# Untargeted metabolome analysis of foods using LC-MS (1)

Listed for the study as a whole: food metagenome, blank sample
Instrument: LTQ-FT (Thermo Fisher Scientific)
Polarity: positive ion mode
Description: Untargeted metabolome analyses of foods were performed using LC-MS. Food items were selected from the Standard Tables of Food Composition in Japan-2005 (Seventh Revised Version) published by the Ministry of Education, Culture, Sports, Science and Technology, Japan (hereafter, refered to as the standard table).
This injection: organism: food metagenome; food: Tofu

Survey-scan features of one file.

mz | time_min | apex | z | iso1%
1185.199 | 32.96 | 3.5e4 | 2 | 76
1185.327 | 32.99 | 4.2e4 | - | -
862.330 | 32.99 | 2.9e4 | - | -
729.816 | 32.99 | 2.9e4 | - | -
1185.075 | 32.99 | 2.7e4 | 2 | 121
1053.736 | 32.99 | 2.6e4 | - | -
1053.626 | 32.99 | 2.6e4 | - | -
862.421 | 32.99 | 2.2e4 | - | -
601.260 | 33.02 | 4.3e4 | - | -
790.465 | 33.02 | 2.8e4 | - | -
790.631 | 33.05 | 3.3e4 | - | -
790.381 | 33.05 | 2.8e4 | 3 | 116
790.551 | 33.05 | 2.6e4 | - | -
206.099 | 33.05 | 2.5e4 | 1 | 19
206.100 | 33.08 | 4.1e4 | 1 | 12
206.100 | 33.10 | 6.8e4 | 1 | 7
690.563 | 33.10 | 3.7e4 | - | -
613.834 | 33.10 | 3.4e4 | - | -
552.449 | 33.10 | 2.4e4 | - | -
690.521 | 33.16 | 3.4e4 | - | -
613.799 | 33.16 | 3.4e4 | - | -
1120.607 | 33.16 | 2.6e4 | - | -
1124.107 | 33.16 | 2.5e4 | - | -
561.194 | 33.16 | 2.5e4 | - | -
665.291 | 33.16 | 2.2e4 | 1 | 38
1127.628 | 33.16 | 2.1e4 | - | -
769.266 | 33.19 | 5.6e4 | 1 | 40
188.070 | 33.19 | 3.9e4 | - | -
613.828 | 33.19 | 3.4e4 | - | -
188.070 | 33.19 | 2.2e4 | - | -
205.095 | 33.22 | 5.2e4 | - | -
843.093 | 33.22 | 4.3e4 | - | -
690.547 | 33.22 | 4.1e4 | - | -
613.820 | 33.22 | 3.7e4 | - | -
612.644 | 33.22 | 3.6e4 | - | -
964.820 | 33.22 | 3.5e4 | - | -
562.949 | 33.22 | 3.5e4 | - | -
246.124 | 33.22 | 3.3e4 | - | -
789.192 | 33.22 | 3.2e4 | - | -
962.241 | 33.22 | 3.1e4 | - | -
562.070 | 33.22 | 2.9e4 | - | -
517.716 | 33.22 | 2.7e4 | - | -
519.209 | 33.22 | 2.5e4 | 1 | 37
552.441 | 33.22 | 2.3e4 | - | -
729.743 | 33.22 | 2.2e4 | - | -
750.200 | 33.25 | 3.9e4 | - | -
614.737 | 33.25 | 3.8e4 | - | -
595.373 | 33.25 | 3.5e4 | 1 | 39
747.086 | 33.25 | 2.9e4 | - | -
677.017 | 33.25 | 2.8e4 | - | -
967.413 | 33.25 | 2.8e4 | - | -
748.640 | 33.25 | 2.7e4 | - | -
959.675 | 33.25 | 2.6e4 | - | -
560.320 | 33.25 | 2.3e4 | - | -
1381.044 | 33.25 | 2.3e4 | - | -
690.571 | 33.32 | 2.9e4 | - | -
561.171 | 33.35 | 9.6e4 | 1 | 31
613.843 | 33.35 | 2.8e4 | - | -
516.197 | 33.38 | 2.3e4 | 1 | 23
579.182 | 33.41 | 4.9e4 | 1 | 26
595.177 | 33.47 | 5.2e4 | 1 | 26
391.087 | 33.54 | 3.5e4 | 1 | 15
783.260 | 33.57 | 5.0e4 | 1 | 36
559.309 | 33.60 | 2.2e4 | 1 | 22
641.980 | 33.67 | 3.9e4 | - | -
641.813 | 33.67 | 3.5e4 | 3 | 82
769.974 | 33.67 | 2.6e4 | 1 | 14
770.174 | 33.67 | 2.4e4 | - | -
641.833 | 33.74 | 3.5e4 | - | -
641.582 | 33.74 | 2.2e4 | 2 | 83
445.207 | 33.77 | 9.5e4 | 1 | 20
889.408 | 33.77 | 9.0e4 | 1 | 38
565.176 | 33.77 | 6.4e4 | 1 | 22
943.326 | 33.77 | 5.6e4 | 1 | 48
906.434 | 33.77 | 4.5e4 | 1 | 46
499.126 | 33.77 | 2.9e4 | 1 | 23
483.163 | 33.77 | 2.8e4 | 1 | 19
835.393 | 33.77 | 2.2e4 | - | -
610.147 | 33.91 | 9.8e4 | - | -
610.348 | 33.91 | 7.4e4 | - | -
609.947 | 33.91 | 5.6e4 | 1 | 17
762.433 | 33.91 | 5.2e4 | 1 | 10
610.549 | 33.91 | 4.5e4 | - | -
762.181 | 33.91 | 2.6e4 | 2 | 135
610.749 | 33.91 | 2.3e4 | - | -
700.349 | 34.05 | 4.4e4 | - | -
700.097 | 34.05 | 2.8e4 | 2 | 103
375.092 | 34.05 | 2.7e4 | 1 | 16
559.309 | 34.08 | 6.9e4 | 1 | 24
337.162 | 34.08 | 3.3e4 | 1 | 14
858.629 | 34.12 | 4.6e4 | - | -
715.524 | 34.12 | 3.9e4 | 3 | 152
858.429 | 34.12 | 2.8e4 | 1 | 23
621.293 | 34.12 | 2.2e4 | - | -
715.691 | 34.15 | 5.9e4 | - | -
858.829 | 34.15 | 2.9e4 | - | -
716.026 | 34.15 | 2.7e4 | - | -
859.029 | 34.15 | 2.5e4 | - | -
627.809 | 34.15 | 2.3e4 | 3 | 114
753.569 | 34.18 | 2.6e4 | - | -
